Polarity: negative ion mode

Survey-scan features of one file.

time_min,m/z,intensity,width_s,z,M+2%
15.94,696.513,2.6e1,3,-,-
15.94,551.433,2.2e1,6,-,-
15.95,709.540,5.5e1,16,-,-
15.95,715.495,5.4e1,12,-,-
15.95,492.101,4.9e1,6,-,-
15.95,592.197,2.8e1,6,-,-
15.95,944.485,2.2e1,4,-,-
15.96,859.602,3.9e1,16,-,-
15.97,804.584,2.9e1,4,-,-
15.97,790.555,2.7e1,4,-,-
15.97,784.343,1.8e1,4,-,-
15.97,733.488,5.0e1,7,-,-
15.97,795.396,4.2e1,11,-,-
15.97,848.370,3.9e1,12,-,-
15.97,688.485,2.3e1,3,-,-
15.97,830.358,1.8e1,5,-,-
15.97,775.570,1.8e1,4,-,-
15.97,831.380,1.5e1,5,-,-
15.98,783.408,7.0e1,8,-,-
15.98,437.348,5.8e1,4,-,-
15.98,134.864,5.7e1,3,-,-
15.98,606.198,2.6e1,11,-,-
15.99,658.521,3.8e1,4,-,-
15.99,745.401,3.1e1,5,-,-
15.99,867.586,2.8e1,6,-,-
16.00,668.514,5.6e1,6,-,-
16.00,687.519,5.0e1,6,-,-
16.00,845.383,4.7e1,4,-,-
16.00,529.436,4.5e1,8,-,-
16.00,838.386,2.8e1,3,-,-
16.00,819.348,2.8e1,7,-,-
16.00,517.466,2.2e1,3,-,-
16.01,789.561,6.1e1,7,-,-
16.01,819.627,4.4e1,5,-,-
16.01,702.530,2.7e1,6,-,-
16.01,264.162,1.4e1,4,-,-
16.02,321.221,3.0e1,10,-,-
16.02,919.649,1.9e1,3,-,-
16.02,221.840,4.5e1,4,-,-
16.02,528.453,3.0e1,6,-,-
16.02,747.403,2.8e1,4,-,-
16.02,862.601,2.3e1,7,-,-
16.02,1089.806,2.0e1,6,-,-
16.03,168.836,3.7e1,10,-,-
16.03,750.420,2.9e1,4,-,-
16.03,153.871,2.9e1,8,-,-
16.03,776.450,2.5e1,5,-,-
16.03,125.876,1.8e1,3,-,-
16.03,688.526,1.7e1,4,-,-
16.04,575.445,6.2e1,4,-,-
16.04,917.630,2.6e1,3,-,-
16.04,706.517,2.2e1,7,-,-
16.04,754.396,1.8e1,5,-,-
16.05,714.517,5.4e1,4,-,-
16.05,515.316,5.2e1,3,-,-
16.05,494.103,4.5e1,9,-,-
16.05,776.423,3.6e1,6,-,-
16.05,223.801,3.1e1,3,-,-
16.05,877.591,2.8e1,6,-,-
16.05,174.829,2.5e1,6,-,-
16.05,691.493,2.0e1,6,-,-
16.06,671.512,6.9e1,4,-,-
16.06,970.470,6.7e1,8,1,-
16.06,681.510,6.7e1,4,-,-
16.06,164.838,5.6e1,14,-,-
16.06,682.517,5.1e1,10,-,-
16.06,155.867,2.5e1,5,-,-
16.07,117.925,4.6e1,21,-,-
16.07,717.526,3.3e1,2,-,-
16.07,693.529,3.1e1,5,-,-
16.07,482.336,2.7e1,6,-,-
16.07,748.399,2.6e1,4,-,-
16.07,719.514,2.5e1,9,-,-
16.07,844.600,2.5e1,5,-,-
16.08,424.378,6.6e1,4,-,-
16.08,803.565,6.5e1,8,-,-
16.08,708.526,3.6e1,4,-,-
16.08,746.395,3.1e1,6,-,-
16.08,499.371,2.5e1,5,-,-
16.08,860.612,2.1e1,6,-,-
16.08,527.438,5.4e1,11,1,-
16.08,687.499,4.9e1,5,-,-
16.08,696.522,2.3e1,5,-,-
16.08,849.615,2.2e1,4,-,-
16.09,671.521,6.4e1,8,-,-
16.09,972.475,5.7e1,6,-,-
16.09,829.599,5.5e1,5,-,-
16.09,325.185,4.6e1,22,-,-
16.09,599.443,4.0e1,3,-,-
16.09,168.839,3.8e1,9,-,-
16.09,726.536,2.7e1,8,-,-
16.09,880.385,1.7e1,4,-,-
16.10,755.438,4.4e1,4,-,-
16.10,479.328,4.3e1,5,-,-
16.10,796.393,3.2e1,9,-,-
16.10,830.621,3.0e1,4,-,-
16.10,136.863,2.8e1,3,-,-
16.10,496.344,2.3e1,6,-,-
16.11,794.388,4.6e1,7,-,-
16.11,816.359,3.5e1,6,1,-
